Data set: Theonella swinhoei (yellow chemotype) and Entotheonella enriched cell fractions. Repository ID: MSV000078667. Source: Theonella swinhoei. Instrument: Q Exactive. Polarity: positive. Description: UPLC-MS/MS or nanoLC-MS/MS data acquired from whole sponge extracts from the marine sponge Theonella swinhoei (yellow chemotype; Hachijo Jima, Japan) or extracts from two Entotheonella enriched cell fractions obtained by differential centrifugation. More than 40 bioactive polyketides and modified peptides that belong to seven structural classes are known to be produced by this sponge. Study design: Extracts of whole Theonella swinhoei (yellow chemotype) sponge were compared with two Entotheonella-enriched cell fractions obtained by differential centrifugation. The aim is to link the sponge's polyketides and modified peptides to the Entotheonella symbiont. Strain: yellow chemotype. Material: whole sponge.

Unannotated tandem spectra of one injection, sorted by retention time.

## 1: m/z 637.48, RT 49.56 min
strong (>30%): 175.133 233.175 149.023 157.122 264.268 265.272
medium (5-30%): 133.086 291.216 176.136 563.376

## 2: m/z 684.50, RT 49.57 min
strong (>30%): 175.133 149.023 233.175 359.028 157.122 278.284
medium (5-30%): 355.070 299.061 285.009 225.042

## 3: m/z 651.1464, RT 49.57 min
strong (>30%): 264.268 278.284 279.287
medium (5-30%): 265.272 175.133 457.264 233.175 157.122 255.232 149.023

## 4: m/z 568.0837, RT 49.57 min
strong (>30%): 227.200 175.133 149.023 157.122
medium (5-30%): 233.174 425.826 257.247 278.284 309.279 407.817

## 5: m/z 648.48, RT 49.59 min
strong (>30%): 278.284 264.268
medium (5-30%): 279.287 265.272
weak (<5%): 233.174 376.251

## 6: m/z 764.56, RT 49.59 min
strong (>30%): 199.169 309.278 283.263 227.200 255.231
medium (5-30%): 342.300 175.133 310.282 200.173 184.073

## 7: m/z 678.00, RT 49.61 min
strong (>30%): 255.232 227.200 278.284 175.133
medium (5-30%): 256.235 228.204 157.122 290.283 233.174 279.287

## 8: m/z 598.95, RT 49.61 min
strong (>30%): 175.133 149.023 157.122 233.174
medium (5-30%): 271.263 323.269 255.232 305.258 227.200 176.136

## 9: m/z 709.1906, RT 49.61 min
strong (>30%): 175.133 184.073 537.487 227.200 233.174 413.266 538.490 157.122 299.258 313.273

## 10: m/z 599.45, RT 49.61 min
strong (>30%): 175.133 157.122 233.174 149.023
medium (5-30%): 471.301 271.262 323.268 255.232 447.294 159.138

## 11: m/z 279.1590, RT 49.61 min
strong (>30%): 149.023 179.000 118.943 160.989
medium (5-30%): 136.953 57.071 150.027 180.002 90.948
weak (<5%): 177.005

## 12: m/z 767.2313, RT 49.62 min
strong (>30%): 175.133 233.175 167.034 227.200
medium (5-30%): 509.494 199.169 184.073 255.232 185.081 307.263

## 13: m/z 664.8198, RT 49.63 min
strong (>30%): 278.284
medium (5-30%): 264.268 279.287 175.133 265.272
weak (<5%): 532.509 227.201 376.252 157.122 233.174

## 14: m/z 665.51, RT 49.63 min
strong (>30%): 278.284 264.268
medium (5-30%): 279.287 175.133 265.272
weak (<5%): 227.200 359.028 157.122

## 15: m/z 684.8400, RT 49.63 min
strong (>30%): 149.023 175.133 359.028 233.175 157.122
medium (5-30%): 299.061 355.070 278.284 285.009 225.043

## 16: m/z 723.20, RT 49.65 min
strong (>30%): 227.200 255.231 256.235 228.204 413.266 175.133 535.472 313.273
medium (5-30%): 233.174 157.122

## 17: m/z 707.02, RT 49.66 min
strong (>30%): 184.073
medium (5-30%): 149.023 175.133 227.200 537.488 233.174 157.122 185.077
weak (<5%): 340.357 535.472

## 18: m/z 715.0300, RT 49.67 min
strong (>30%): 175.133 184.073 227.200 149.023 233.174 157.122
medium (5-30%): 523.472 524.475 520.300 176.136

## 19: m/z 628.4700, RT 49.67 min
strong (>30%): 278.284 499.239 227.200 149.023 175.133 264.268 500.242
medium (5-30%): 461.305 157.122 431.257

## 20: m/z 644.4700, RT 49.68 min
strong (>30%): 175.133 264.268 233.174 157.122 278.284
medium (5-30%): 149.023 276.269 290.284 255.231 291.216

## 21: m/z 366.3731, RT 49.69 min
strong (>30%): 83.086 97.102 69.071 57.071 95.086 71.086 81.070 111.117 135.117 109.102

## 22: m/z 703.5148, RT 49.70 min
strong (>30%): 184.073 175.133 149.023
medium (5-30%): 312.326 340.357 233.174 157.122 359.028 355.070 299.061

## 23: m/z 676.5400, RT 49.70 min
strong (>30%): 255.232 227.200
medium (5-30%): 278.284 256.235 228.204 175.133 173.132 290.283 157.122 233.175

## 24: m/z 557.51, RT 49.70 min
strong (>30%): 149.023
medium (5-30%): 167.034 117.091 175.133 150.027 539.503 283.262 227.200 521.494 151.096

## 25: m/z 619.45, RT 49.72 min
strong (>30%): 175.133 233.175 227.200
medium (5-30%): 291.216 176.136 309.227 522.522 264.267 340.357 425.312

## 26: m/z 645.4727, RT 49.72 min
strong (>30%): 264.268 278.284 175.133
medium (5-30%): 157.122 233.174 149.023 276.268 290.284 227.200 265.272

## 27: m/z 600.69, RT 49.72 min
strong (>30%): 175.133 157.122 309.279 233.175 149.023 271.263 171.138
medium (5-30%): 257.248 299.294 471.302

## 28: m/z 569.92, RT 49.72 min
strong (>30%): 175.133 227.200 149.023 257.247 157.122 233.175
medium (5-30%): 278.284 422.803 309.278 133.086

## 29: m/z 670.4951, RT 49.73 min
strong (>30%): 590.511 175.133 227.200 149.023 591.515 233.175
medium (5-30%): 157.122 359.027 278.284 264.268

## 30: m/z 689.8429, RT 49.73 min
strong (>30%): 255.232 227.200
medium (5-30%): 184.073 149.023 175.133
